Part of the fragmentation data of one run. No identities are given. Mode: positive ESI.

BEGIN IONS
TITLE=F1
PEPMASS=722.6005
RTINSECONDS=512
161.131 4
243.214 3
301.217 4
319.227 8
369.351 100
607.564 14
631.633 3
687.574 10
705.490 11
722.602 77
END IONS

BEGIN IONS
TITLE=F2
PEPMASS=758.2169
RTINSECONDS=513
147.065 1
184.072 2
207.032 1
221.084 3
267.001 1
281.050 14
295.100 1
326.967 1
341.017 6
355.070 4
415.035 4
429.086 8
503.106 11
758.218 100
END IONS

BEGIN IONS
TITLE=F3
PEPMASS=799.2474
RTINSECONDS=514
59.063 7
113.133 1
149.021 4
150.028 1
167.036 4
184.072 2
261.145 1
279.162 4
279.190 1
280.153 1
280.170 1
391.284 15
392.285 18
392.321 1
409.310 1
413.286 2
635.582 1
636.625 1
659.632 1
737.442 2
737.471 1
781.678 1
799.244 100
END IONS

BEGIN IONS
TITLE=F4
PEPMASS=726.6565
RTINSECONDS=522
88.113 26
89.116 1
102.127 2
308.289 2
310.313 4
335.127 1
336.122 2
357.202 3
358.213 3
369.351 3
370.359 5
371.358 3
413.268 1
523.481 1
620.607 2
621.634 1
644.607 1
658.614 2
668.622 2
682.609 2
685.403 2
685.426 1
685.454 2
691.613 1
708.595 2
709.501 1
709.610 3
726.654 100
END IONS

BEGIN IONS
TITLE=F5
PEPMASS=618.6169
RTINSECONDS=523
88.114 1
228.268 2
236.237 1
238.253 1
250.253 12
252.267 2
264.269 18
268.261 1
282.280 3
354.374 1
600.606 7
618.612 100
END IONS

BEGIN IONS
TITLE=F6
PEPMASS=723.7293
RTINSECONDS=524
59.064 2
88.114 20
102.129 2
135.120 1
147.118 2
250.255 1
259.251 1
301.223 2
337.240 2
355.187 3
369.350 30
370.355 42
495.271 2
557.824 2
579.546 2
608.569 6
618.613 8
618.641 2
624.639 2
636.625 8
663.445 4
663.471 5
670.561 2
688.566 8
688.597 3
706.499 17
706.599 2
723.730 100
END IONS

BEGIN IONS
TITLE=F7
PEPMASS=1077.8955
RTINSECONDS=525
88.115 2
282.280 2
311.311 1
361.290 1
413.262 3
653.536 1
686.459 1
686.579 2
686.639 2
687.559 14
687.624 5
945.721 1
980.005 1
990.722 1
990.766 5
990.800 3
998.033 1
999.585 1
1000.803 4
1017.673 7
1017.702 1
1017.738 2
1029.837 1
1060.826 4
1060.858 1
1077.882 100
END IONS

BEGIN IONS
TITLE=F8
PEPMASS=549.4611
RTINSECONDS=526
102.131 2
107.050 5
108.054 2
149.060 10
150.063 3
163.108 2
167.071 7
168.076 2
204.975 3
205.123 2
206.126 2
277.213 3
295.237 2
317.101 8
377.112 1
419.352 8
419.372 2
420.353 29
462.267 2
475.413 4
476.415 42
489.250 22
532.483 8
549.464 100
END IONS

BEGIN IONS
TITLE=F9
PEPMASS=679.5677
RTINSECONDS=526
59.063 6
293.209 16
311.225 7
369.351 63
413.265 4
511.248 4
581.538 9
619.167 3
620.626 3
623.376 5
644.555 11
661.639 3
661.671 6
662.447 2
679.560 100
END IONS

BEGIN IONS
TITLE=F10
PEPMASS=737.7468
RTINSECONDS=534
88.113 45
264.267 5
614.618 2
632.630 30
650.639 13
702.574 2
737.744 100
END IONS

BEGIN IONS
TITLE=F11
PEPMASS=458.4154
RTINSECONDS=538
88.113 100
102.130 5
315.183 3
371.232 3
397.302 4
398.289 17
441.314 12
458.415 73
END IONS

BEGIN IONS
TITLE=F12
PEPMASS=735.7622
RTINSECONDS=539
88.114 2
102.128 32
184.072 1
282.279 2
339.285 2
351.234 1
435.355 2
436.346 2
437.364 2
438.366 3
439.373 2
440.374 3
462.363 3
464.382 2
492.404 1
518.422 1
548.474 3
574.487 3
602.521 3
616.635 1
618.651 2
634.644 13
636.660 2
648.450 2
658.662 1
718.530 2
718.613 2
735.762 100
END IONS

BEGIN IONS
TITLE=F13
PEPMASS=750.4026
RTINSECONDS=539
88.113 5
310.309 3
709.377 100
750.404 19
END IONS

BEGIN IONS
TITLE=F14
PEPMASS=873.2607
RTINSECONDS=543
59.062 5
184.069 2
575.492 2
599.497 1
600.476 1
686.645 1
741.058 1
785.571 1
786.595 15
790.288 1
813.136 1
813.411 1
813.439 2
813.470 2
842.401 1
855.101 1
855.730 1
856.658 1
856.727 1
870.543 1
873.262 100
END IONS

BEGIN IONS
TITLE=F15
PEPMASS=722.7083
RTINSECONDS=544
59.063 8
88.113 1
369.351 3
423.340 1
425.359 2
425.408 1
449.360 1
451.377 2
452.215 1
465.389 1
479.399 1
521.445 1
522.525 1
575.499 2
607.561 6
646.651 2
686.631 1
686.654 1
687.585 1
687.640 2
704.663 1
704.693 3
705.501 1
722.708 100
END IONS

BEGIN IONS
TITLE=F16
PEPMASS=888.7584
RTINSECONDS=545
571.468 4
573.484 4
575.497 11
577.516 5
589.476 5
590.484 4
591.493 5
597.485 13
601.512 3
603.527 4
835.725 4
853.723 100
871.725 6
888.755 96
END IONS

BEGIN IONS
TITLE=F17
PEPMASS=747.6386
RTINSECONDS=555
59.064 7
88.079 2
88.113 68
89.116 16
102.130 10
339.284 2
340.294 2
357.199 4
449.383 3
640.609 3
641.615 3
661.660 3
665.653 3
679.596 3
679.619 3
681.622 28
687.633 21
712.666 3
729.641 3
730.708 2
747.634 100
END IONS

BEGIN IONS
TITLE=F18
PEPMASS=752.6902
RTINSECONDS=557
88.113 19
361.266 1
392.300 2
661.654 1
711.374 2
717.549 1
717.591 1
734.763 1
752.683 100
END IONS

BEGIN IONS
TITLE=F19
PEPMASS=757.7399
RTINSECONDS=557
59.067 1
100.114 14
184.070 2
265.283 1
282.282 6
337.243 11
338.249 6
338.268 1
341.019 4
360.346 2
417.317 1
475.009 2
573.483 1
697.556 3
697.590 12
697.611 3
699.483 2
721.695 2
739.722 4
757.737 100
END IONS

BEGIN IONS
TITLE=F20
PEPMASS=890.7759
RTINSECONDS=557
261.221 5
573.483 17
575.499 4
576.502 4
577.515 30
591.492 5
592.498 4
593.500 5
599.500 22
616.501 6
617.504 8
837.730 9
855.739 99
873.739 6
890.772 100
END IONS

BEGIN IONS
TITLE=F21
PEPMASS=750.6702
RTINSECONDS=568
88.113 100
151.076 4
451.378 13
453.394 9
477.392 27
479.409 27
491.410 4
493.421 13
505.425 12
507.441 17
521.457 9
522.522 5
535.475 4
549.485 90
563.500 10
575.501 4
577.516 11
715.589 16
715.650 14
733.631 6
733.753 5
END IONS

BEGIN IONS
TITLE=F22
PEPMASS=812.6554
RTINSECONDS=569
123.120 6
184.073 43
197.080 91
237.112 13
251.127 5
257.228 4
263.127 6
341.311 5
491.411 10
523.473 7
539.417 6
545.455 15
547.467 7
573.481 8
577.418 4
601.495 6
601.528 5
627.520 23
645.477 8
663.477 5
671.472 7
713.557 6
752.485 6
763.599 6
777.596 12
777.624 9
777.717 11
795.631 100
END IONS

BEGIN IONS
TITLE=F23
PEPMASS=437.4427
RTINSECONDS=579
88.114 100
102.130 7
149.023 4
350.332 22
354.234 7
379.185 6
392.291 13
395.202 4
437.446 82
END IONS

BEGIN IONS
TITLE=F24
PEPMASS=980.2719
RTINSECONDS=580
221.082 2
281.049 7
291.231 3
341.016 3
347.253 1
355.070 4
369.123 3
415.039 2
429.085 10
503.104 7
655.489 6
898.688 2
898.719 2
920.666 2
963.234 1
963.719 48
980.271 100
END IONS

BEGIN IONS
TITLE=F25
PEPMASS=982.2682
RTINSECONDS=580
221.084 2
281.052 3
282.043 1
283.046 1
341.015 1
342.023 1
343.014 1
355.068 2
356.069 1
357.064 2
369.109 1
415.047 1
429.086 4
430.085 2
431.084 3
503.105 4
504.103 2
505.100 3
656.496 1
821.643 2
821.675 1
897.695 12
964.707 1
964.743 2
965.253 1
965.728 9
965.775 1
982.268 100
END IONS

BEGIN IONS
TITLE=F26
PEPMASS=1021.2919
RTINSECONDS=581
59.065 2
102.130 1
689.612 3
821.646 1
949.578 1
961.451 2
961.581 1
961.708 3
961.817 1
1002.835 1
1003.865 2
1021.301 100
END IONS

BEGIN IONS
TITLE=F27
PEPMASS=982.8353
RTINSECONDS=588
88.113 8
281.047 1
656.504 1
798.665 1
897.692 16
897.781 1
900.708 18
924.709 9
965.661 1
965.735 13
982.834 100
END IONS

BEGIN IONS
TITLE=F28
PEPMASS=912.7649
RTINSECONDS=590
88.113 4
575.496 2
577.516 10
591.493 1
597.488 2
599.503 7
601.514 33
603.531 21
613.482 2
615.496 1
625.517 6
627.532 1
639.487 1
877.693 1
895.732 13
912.768 100
END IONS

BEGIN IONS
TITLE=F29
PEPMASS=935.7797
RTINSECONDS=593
59.063 4
828.661 1
850.696 10
900.796 1
917.855 1
918.735 1
918.843 1
935.773 100
END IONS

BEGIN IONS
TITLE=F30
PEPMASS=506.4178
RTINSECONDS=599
88.113 16
102.127 3
116.144 100
506.420 39
END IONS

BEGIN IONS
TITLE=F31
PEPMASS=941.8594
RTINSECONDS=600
88.113 100
89.116 11
629.547 6
630.552 15
875.705 4
924.770 4
938.817 3
END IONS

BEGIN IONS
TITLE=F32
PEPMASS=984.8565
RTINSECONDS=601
88.113 6
899.705 12
901.724 3
902.722 82
926.723 7
984.848 100
END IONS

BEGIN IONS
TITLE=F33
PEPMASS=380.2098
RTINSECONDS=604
60.086 6
88.114 24
102.128 100
194.091 4
195.125 4
251.040 4
279.093 58
279.173 5
279.187 3
293.163 4
363.308 18
END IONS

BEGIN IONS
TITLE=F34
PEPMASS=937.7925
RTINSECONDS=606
59.064 5
852.705 24
937.788 100
END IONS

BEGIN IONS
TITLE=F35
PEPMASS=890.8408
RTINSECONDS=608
88.114 100
575.499 22
577.517 98
579.533 94
603.535 14
605.548 5
617.513 8
873.751 33
END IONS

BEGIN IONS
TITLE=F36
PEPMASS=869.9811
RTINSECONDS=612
264.264 17
265.267 100
266.263 67
575.499 49
599.487 75
599.511 25
852.791 90
END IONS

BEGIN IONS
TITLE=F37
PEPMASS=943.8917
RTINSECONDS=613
88.114 100
89.117 12
632.570 3
END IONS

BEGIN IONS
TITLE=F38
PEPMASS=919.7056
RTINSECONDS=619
88.114 100
89.117 12
604.535 5
919.709 36
END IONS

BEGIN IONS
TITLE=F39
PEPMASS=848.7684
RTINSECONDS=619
239.237 5
263.236 6
265.252 4
313.273 6
549.482 83
551.498 64
575.498 100
577.069 4
577.512 63
603.529 45
831.738 18
846.056 6
848.762 57
END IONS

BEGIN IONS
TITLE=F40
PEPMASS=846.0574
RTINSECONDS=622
265.277 23
575.507 100
END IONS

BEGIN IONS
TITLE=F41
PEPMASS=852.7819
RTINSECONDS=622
550.480 1
550.503 1
551.484 1
551.497 2
552.503 7
553.508 9
554.511 10
555.514 6
576.506 4
577.507 12
578.514 20
579.518 15
580.531 3
581.531 2
765.620 1
801.643 1
817.674 1
817.743 1
835.764 1
850.052 2
852.777 100
END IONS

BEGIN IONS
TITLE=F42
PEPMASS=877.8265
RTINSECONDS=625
552.503 3
553.508 4
575.499 15
576.505 45
577.510 87
578.514 100
579.524 83
580.526 59
601.518 9
602.519 42
603.523 86
604.528 81
605.538 13
606.546 9
842.754 6
860.766 30
END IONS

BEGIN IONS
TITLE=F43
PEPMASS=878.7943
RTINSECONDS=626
552.508 1
554.520 1
575.503 1
576.505 4
577.507 8
578.514 13
579.518 14
580.526 9
581.530 6
602.522 3
603.524 8
604.524 11
605.533 9
606.544 1
607.546 1
843.737 1
861.773 4
875.975 1
878.795 100
END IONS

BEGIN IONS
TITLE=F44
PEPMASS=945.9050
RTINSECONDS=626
88.114 100
89.117 10
END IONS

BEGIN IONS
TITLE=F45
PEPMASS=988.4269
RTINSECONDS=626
88.113 16
89.116 1
905.729 1
905.784 1
906.750 16
907.533 1
985.258 1
988.427 100
END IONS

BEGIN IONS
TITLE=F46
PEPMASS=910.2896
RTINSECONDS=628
577.519 5
578.516 6
593.256 6
605.825 5
605.844 7
606.849 13
607.857 14
608.855 12
609.871 9
610.855 5
611.874 6
628.528 7
817.510 8
831.533 11
891.779 3
907.808 4
910.303 100
END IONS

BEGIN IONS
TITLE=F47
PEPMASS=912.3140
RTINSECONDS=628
203.180 5
264.268 5
269.226 6
287.235 10
327.288 5
339.292 5
565.510 6
589.516 3
591.533 100
599.502 7
601.520 3
607.853 7
608.863 7
609.866 8
610.870 7
611.500 6
611.878 5
613.517 20
614.619 6
615.529 6
625.517 22
627.530 8
639.536 4
894.857 37
895.772 25
909.878 3
912.311 47
END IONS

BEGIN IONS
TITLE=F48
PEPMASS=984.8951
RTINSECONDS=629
88.114 2
102.128 21
984.888 100
END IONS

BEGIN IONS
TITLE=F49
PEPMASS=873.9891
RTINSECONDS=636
261.221 3
552.505 6
573.487 14
574.486 11
574.510 8
574.572 4
574.595 7
574.617 4
575.499 57
576.505 100
576.607 8
577.508 6
578.536 5
599.479 4
599.505 23
600.505 65
601.505 4
602.525 19
786.614 3
786.648 3
838.721 5
856.684 4
856.731 36
856.812 8
856.865 6
END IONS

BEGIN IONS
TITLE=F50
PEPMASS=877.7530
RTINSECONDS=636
265.253 4
575.502 25
576.505 43
577.516 78
578.518 100
579.532 24
580.535 40
603.532 64
604.535 91
606.550 7
860.775 12
874.998 4
END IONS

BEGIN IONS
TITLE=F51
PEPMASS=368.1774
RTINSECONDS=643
88.113 100
89.123 12
90.125 6
101.061 10
102.090 7
102.123 9
102.130 48
107.085 7
109.104 32
133.088 20
199.150 9
218.190 10
226.094 13
239.159 7
267.122 7
267.155 11
280.099 20
280.196 33
281.097 50
281.168 37
281.201 75
308.150 8
309.197 8
333.268 13
350.159 16
351.223 37
351.292 12
368.174 36
END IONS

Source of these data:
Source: Homo sapiens
Sample: method: reversed-phase LC-MS, positive mode, QTOF; clinical group: scleroderma, high risk, borderline pulmonary pressures; treatment: rest; material: plasma
Study: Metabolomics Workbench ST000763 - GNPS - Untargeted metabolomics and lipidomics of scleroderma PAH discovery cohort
